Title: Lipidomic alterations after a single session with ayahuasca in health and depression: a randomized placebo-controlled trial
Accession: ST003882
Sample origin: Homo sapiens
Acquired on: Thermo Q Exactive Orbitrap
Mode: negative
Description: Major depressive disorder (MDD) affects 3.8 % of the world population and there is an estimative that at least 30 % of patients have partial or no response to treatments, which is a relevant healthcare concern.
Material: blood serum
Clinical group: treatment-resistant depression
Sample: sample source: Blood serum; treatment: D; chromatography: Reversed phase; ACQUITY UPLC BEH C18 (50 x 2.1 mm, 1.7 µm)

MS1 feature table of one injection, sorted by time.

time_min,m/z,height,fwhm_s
6.26,157.9941,7.0e4,21
6.26,327.2540,6.8e4,10
6.26,403.1972,6.7e4,14
6.27,225.1133,9.1e4,21
6.27,256.9581,7.1e4,7
6.28,315.9273,2.7e5,152
6.28,125.9001,1.2e5,14
6.28,189.0074,6.6e4,10
6.30,216.9929,3.5e5,109
6.30,141.0114,2.6e5,52
6.30,142.0121,1.1e5,16
6.30,141.0627,1.1e5,21
6.30,123.0564,7.3e4,19
6.32,255.1238,8.3e4,55
6.33,176.9810,9.1e4,22
6.33,345.1554,8.1e4,41
6.33,139.0765,8.0e4,27
6.33,219.9991,7.7e4,45
6.35,403.3065,3.5e5,7
6.35,555.3497,1.6e5,9
6.35,173.0454,8.3e4,27
6.35,227.0924,7.7e4,56
6.36,217.0871,1.3e5,41
6.36,591.2798,8.2e4,7
6.36,230.0280,7.0e4,35
6.37,470.2605,1.1e5,47
6.37,216.9859,7.5e4,24
6.37,389.1820,6.9e4,21
6.37,157.0356,6.8e4,15
6.38,113.0609,9.9e4,88
6.38,184.0979,8.2e4,11
6.38,251.1483,7.0e4,13
6.40,550.8395,6.9e4,7
6.41,364.9281,8.4e4,63
6.41,283.1917,7.1e4,30
6.42,146.9727,1.1e5,7
6.42,424.8563,9.0e4,23
6.42,194.9281,8.5e4,7
6.43,407.2650,7.3e4,64
6.43,817.5793,6.8e4,18
6.45,346.8786,3.1e5,152
6.46,228.2049,3.9e5,3
6.46,285.2707,2.9e5,3
6.46,270.2520,1.9e5,4
6.46,257.2396,1.2e5,13
6.46,253.1444,6.9e4,18
6.47,336.8938,9.2e4,89
6.47,149.0606,7.9e4,35
6.48,391.3058,7.4e4,13
6.49,286.9506,6.6e4,6
6.51,190.8946,1.4e5,58
6.51,216.9887,1.3e5,10
6.51,248.0799,9.7e4,15
6.51,221.8003,7.6e4,21
6.52,385.1871,6.6e4,5
6.53,839.5633,1.1e5,47
6.53,457.9984,8.3e4,10
6.53,415.2334,7.3e4,30
6.53,182.9885,6.9e4,13
6.54,145.0870,8.4e4,93
6.54,217.0200,7.8e4,11
6.54,141.0263,7.0e4,13
6.56,412.8738,6.9e4,25
6.59,428.9152,8.3e4,43
6.60,148.9701,2.7e5,114
6.60,580.3621,1.1e5,10
6.60,140.9736,8.6e4,6
6.60,216.9203,8.0e4,6
6.62,211.9314,7.7e4,30
6.62,153.0920,7.0e4,12
6.64,357.1919,8.7e4,93
6.64,184.0978,7.1e4,4
6.65,172.1060,8.8e4,31
6.65,139.0230,6.7e4,16
6.65,146.9184,6.7e4,78
6.68,512.8379,6.8e4,7
6.69,336.9519,9.1e4,25
6.69,165.0408,8.1e4,50
6.69,361.1867,6.9e4,5
6.70,492.2469,7.4e4,17
6.70,846.6147,6.7e4,8
6.72,117.0558,8.6e4,29
6.72,194.9281,7.8e4,17
6.72,298.2467,6.9e4,19
6.73,125.9002,1.2e5,10
6.73,356.9769,8.7e4,43
6.73,149.0606,8.5e4,39
6.73,245.1030,6.9e4,13
6.73,215.1653,6.9e4,13
6.73,285.2073,6.7e4,16
6.74,330.9562,1.3e5,14
6.74,457.9982,7.7e4,27
6.75,217.0170,1.2e5,55
6.75,508.3567,7.0e4,16
6.76,347.8782,8.8e4,32
6.76,113.0245,8.0e4,41
6.76,290.9060,7.9e4,11
6.76,231.0873,7.1e4,16
6.76,267.2330,6.7e4,10
6.78,469.8853,1.3e5,42
6.78,391.3158,9.1e4,13
6.78,442.8667,8.9e4,5
6.78,375.1661,8.2e4,26
6.78,814.5599,7.4e4,12
6.78,213.1135,7.3e4,48
6.78,418.9130,7.0e4,28
6.78,188.9718,6.9e4,28
6.79,299.1500,8.7e4,41
6.79,283.1914,8.0e4,15
6.80,140.9128,1.1e5,90
6.80,433.9553,9.0e4,29
6.80,259.1553,8.1e4,26
6.80,435.8611,7.4e4,18
6.80,209.0672,7.0e4,13
6.81,156.9441,2.4e5,195
6.83,146.9720,1.2e5,21
6.83,227.1290,9.2e4,48
6.83,408.8697,8.8e4,17
6.83,131.0614,7.8e4,22
6.83,139.0070,6.7e4,12
6.84,178.1238,7.3e4,18
6.85,169.0170,9.3e4,35
6.86,141.0115,2.4e5,20
6.86,173.1182,1.2e5,80
6.86,431.2285,8.5e4,33
6.86,221.8005,7.4e4,7
6.86,251.1482,6.8e4,12
6.86,539.3463,6.7e4,9
6.87,465.2728,1.4e5,13
6.87,217.0901,1.1e5,22
6.87,183.0047,8.0e4,30
6.87,230.0280,7.3e4,16
6.89,412.9504,8.5e4,71
6.89,381.3375,7.0e4,15
6.90,393.9048,1.5e5,27
6.90,435.8606,6.8e4,3
6.91,140.9727,1.2e5,5
6.91,415.2336,9.2e4,33
6.91,406.9361,7.2e4,47
6.91,218.9633,7.1e4,10
6.92,146.9596,1.4e5,30
6.92,616.3257,9.4e4,13
6.94,234.9758,9.2e4,120
6.94,245.1030,7.0e4,21
6.95,259.1189,7.1e4,5
6.95,403.1971,6.6e4,14
6.96,111.0451,6.7e4,7
6.97,176.9810,8.1e4,19
6.97,569.2220,7.4e4,11
6.99,274.9624,7.9e4,23
6.99,253.1445,7.4e4,13
6.99,508.3566,7.2e4,7
7.00,556.3522,2.8e5,10
7.00,358.9516,7.8e4,18
7.02,146.9731,9.8e4,8
7.02,175.0975,8.6e4,56
7.02,290.9060,7.2e4,13
7.02,286.9509,7.2e4,19
7.04,530.3016,1.1e5,12
7.04,361.0120,6.8e4,18
7.04,131.0614,6.8e4,34
7.05,636.3492,4.2e5,9
7.05,540.3292,1.7e5,5
7.05,209.0043,9.5e4,115
7.05,167.0713,6.6e4,32
7.06,480.3094,1.2e5,11
7.06,490.8730,7.8e4,21
7.06,123.0564,7.3e4,36
7.07,712.3354,9.6e4,10
7.07,183.0330,7.8e4,10
7.07,341.1962,7.5e4,4
7.09,393.2778,4.2e5,7
7.09,403.3064,1.3e5,5
7.09,301.1657,7.9e4,33
7.09,230.0280,7.9e4,23
7.09,249.1496,6.8e4,37
7.10,221.0667,2.4e5,7
7.10,365.8887,1.2e5,69
7.10,161.0455,1.0e5,104
7.10,624.2362,1.0e5,34
7.10,221.9994,7.3e4,10
7.11,223.7983,9.7e4,37
7.11,211.9313,7.1e4,13
7.11,298.2468,6.9e4,12
7.11,189.0073,6.9e4,13
7.11,817.5783,6.7e4,5
7.12,140.9721,1.3e5,44
7.12,216.9889,1.1e5,20
7.12,241.1445,9.3e4,47
7.12,469.3117,7.6e4,7
7.12,364.9282,7.6e4,30
7.12,153.0921,6.6e4,27
7.13,216.9191,1.3e5,42
7.13,846.6149,8.9e4,24
7.15,111.0200,7.6e4,22
7.16,146.9596,1.2e5,7
7.16,375.1660,9.1e4,13
7.16,291.0073,7.4e4,6
7.17,248.0800,1.3e5,43
7.17,512.8380,7.3e4,13
7.18,233.9785,8.5e4,29
7.18,231.0873,8.1e4,60
7.20,229.1443,7.1e4,29
7.20,113.0244,7.0e4,8
7.21,141.0123,1.9e5,17
7.22,147.9630,1.7e5,50
7.22,125.0431,9.1e4,13
7.22,194.9281,8.3e4,36
7.22,145.0870,7.6e4,19
7.22,550.8400,7.6e4,9
7.22,270.2522,6.9e4,11
7.23,373.8975,1.7e5,116
7.23,347.8781,7.1e4,5
7.25,146.9719,1.2e5,27
7.25,336.8937,8.4e4,11
7.25,412.8738,6.9e4,10
7.26,344.9989,8.6e4,3
7.27,146.9606,1.1e5,6
7.27,290.9059,1.0e5,19
7.27,372.8655,8.7e4,115
7.27,253.1444,8.0e4,13
7.27,433.2084,7.9e4,10
7.28,141.0626,1.1e5,10
7.28,430.8355,1.0e5,30
7.28,117.0558,9.2e4,19
7.30,294.1790,9.0e4,11
7.30,131.0350,7.1e4,10
7.30,684.5974,6.7e4,7
7.31,146.9598,1.2e5,8
7.31,424.8563,8.5e4,39
7.31,363.2025,7.6e4,4
7.32,217.1080,8.1e4,41
7.32,257.2396,7.4e4,27
7.32,221.9994,6.7e4,7
7.33,229.0446,8.2e4,44
7.33,221.8002,6.9e4,10
7.34,337.2362,8.2e4,40
7.34,116.0797,8.1e4,14
7.34,375.2933,7.2e4,12
7.34,142.9098,7.0e4,16
7.36,188.8976,1.8e5,114
7.36,431.2284,8.6e4,20
7.36,223.7982,7.0e4,8
7.37,387.2026,9.9e4,13
7.37,572.8045,8.0e4,16
7.37,280.2362,8.0e4,16
7.38,141.0112,2.5e5,39
7.38,217.0893,1.1e5,8
7.38,442.8666,8.3e4,42
7.38,127.9965,8.2e4,15
7.39,226.1451,8.0e4,5
7.41,246.9941,9.7e4,19
7.41,301.1293,7.6e4,24
7.42,285.2073,7.3e4,35
7.42,283.1549,7.1e4,7
7.43,234.9287,8.7e4,46
7.43,846.6143,8.6e4,23
7.43,522.2386,8.4e4,23
7.43,408.8698,8.4e4,31
7.44,132.8678,3.6e5,30
7.44,492.2470,1.4e5,21
7.44,381.3373,9.3e4,30
7.44,270.2521,9.2e4,19
7.44,204.0263,6.7e4,8
7.46,417.5452,1.6e5,5
7.46,417.0917,1.6e5,7
7.46,531.2839,1.5e5,9
7.46,200.9451,1.3e5,22
7.46,176.9809,9.2e4,21
7.46,343.1762,7.4e4,18
7.46,251.9810,6.8e4,6
7.47,471.2813,3.5e5,6
7.47,217.0869,1.2e5,27
7.47,104.3319,1.1e5,6
7.47,139.0070,1.1e5,13
7.47,639.2639,8.5e4,7
7.47,137.0608,7.5e4,8
7.47,336.9519,6.9e4,21
7.48,280.9740,3.0e5,24
7.48,168.0302,1.3e5,16
7.48,125.0431,1.0e5,39
7.48,283.1916,9.8e4,36
7.48,431.0294,9.4e4,6
7.48,178.9632,9.4e4,51
7.48,213.0155,8.4e4,7
7.48,188.9719,8.3e4,7
7.48,211.9312,8.1e4,4
7.48,183.0046,7.9e4,18
7.49,491.2440,3.7e5,7
7.49,490.2501,3.1e5,9
7.49,115.9207,3.1e5,11
7.49,513.3025,2.6e5,6
7.49,445.2567,2.1e5,6
7.49,125.9001,1.4e5,8
7.49,510.3284,1.4e5,15
7.49,421.2996,1.3e5,7
7.49,141.0613,1.3e5,53
7.49,555.3026,1.0e5,16
7.49,669.2952,1.0e5,4
7.49,169.0170,9.8e4,45
7.49,470.2603,9.6e4,39
7.49,227.0923,8.6e4,8
7.49,331.1762,8.5e4,31
7.49,389.0760,7.3e4,13
7.51,134.8651,2.0e5,50
7.51,400.3067,1.5e5,7
7.51,387.2026,1.2e5,4
7.51,157.0505,1.1e5,43
7.51,218.9631,9.8e4,9
7.51,229.0446,9.1e4,27
7.51,116.9286,8.1e4,8
7.51,333.1557,7.3e4,22
7.51,276.9312,7.3e4,12
7.51,375.2024,7.2e4,4
7.52,237.9505,1.0e5,64
7.52,269.0131,8.4e4,8
7.53,256.9194,1.4e5,16
7.53,385.9706,1.0e5,27
7.53,123.0564,8.1e4,16
7.53,221.9993,7.4e4,13
7.54,203.0298,1.3e5,29
7.54,423.3843,9.0e4,16
7.54,183.0330,7.9e4,18
7.54,213.0769,7.6e4,8
7.55,184.0979,7.0e4,14
7.57,217.0138,2.4e5,25
7.57,146.9720,1.2e5,24
7.57,255.9605,8.3e4,35
7.57,301.0105,7.8e4,7
7.58,424.8562,8.3e4,17
7.59,361.0122,7.9e4,3
7.60,371.1706,8.5e4,10
7.60,257.2396,7.5e4,14
7.60,376.8910,7.0e4,6
7.60,167.0713,6.9e4,5
7.63,197.9631,1.5e5,19
7.64,190.8945,1.1e5,21
7.64,285.2071,8.4e4,13
7.64,116.0798,6.8e4,12
7.65,209.9690,3.7e5,33
7.65,141.0114,2.4e5,41
7.65,146.9597,1.1e5,7
7.65,111.0200,8.2e4,21
7.67,465.2729,1.6e5,8
7.68,171.0663,8.2e4,96
7.68,469.3118,7.1e4,7
7.68,172.1061,6.7e4,13
7.69,188.8975,1.3e5,32
7.69,433.9555,7.1e4,23
7.70,141.0619,1.1e5,5
7.72,234.9758,8.6e4,21
7.72,364.9284,7.8e4,9
7.72,465.5779,7.3e4,6
7.72,347.8783,6.9e4,21
7.73,140.9862,9.2e4,127
7.73,111.0200,8.8e4,7
7.74,393.9046,1.1e5,26
7.75,375.1660,9.1e4,4
7.75,336.8939,7.9e4,4
7.76,435.8611,8.9e4,26
7.78,316.9246,8.0e4,14
7.78,403.1969,7.0e4,4
7.79,389.1816,8.3e4,13
7.79,291.0076,7.2e4,6
7.80,469.8852,1.1e5,23
7.80,149.0607,8.0e4,33
7.80,145.0870,8.0e4,24
7.81,241.1808,1.0e5,99
7.81,290.9059,7.5e4,6
7.83,352.9490,1.1e5,19
7.83,116.0798,9.1e4,17
7.83,339.3268,7.8e4,6
7.83,434.9317,7.4e4,7
7.84,580.3627,1.3e5,14
7.84,233.9784,1.3e5,13
7.84,157.0058,1.2e5,26
7.84,372.8655,8.9e4,36
7.84,165.0408,7.5e4,51
7.85,572.8048,1.2e5,29
7.85,246.9942,9.9e4,17
7.85,243.1601,9.7e4,54
7.85,131.0614,9.7e4,7
7.85,347.1711,7.5e4,10
7.85,227.0924,7.5e4,9
7.86,128.0046,7.5e4,7
7.86,182.9886,7.5e4,13
7.88,654.8082,8.0e4,6
7.88,142.9096,7.6e4,10
7.89,331.1765,1.1e5,10
7.89,430.8355,9.2e4,36
7.89,371.1702,9.2e4,8
7.90,141.0532,1.3e5,47
7.90,141.0920,1.1e5,78
7.90,259.1552,1.0e5,25
7.90,330.9470,9.6e4,5
7.90,465.5708,9.3e4,7
7.90,375.1663,8.5e4,9
7.90,127.0764,7.9e4,16
7.91,255.1238,8.7e4,27
7.93,327.2541,1.2e5,35
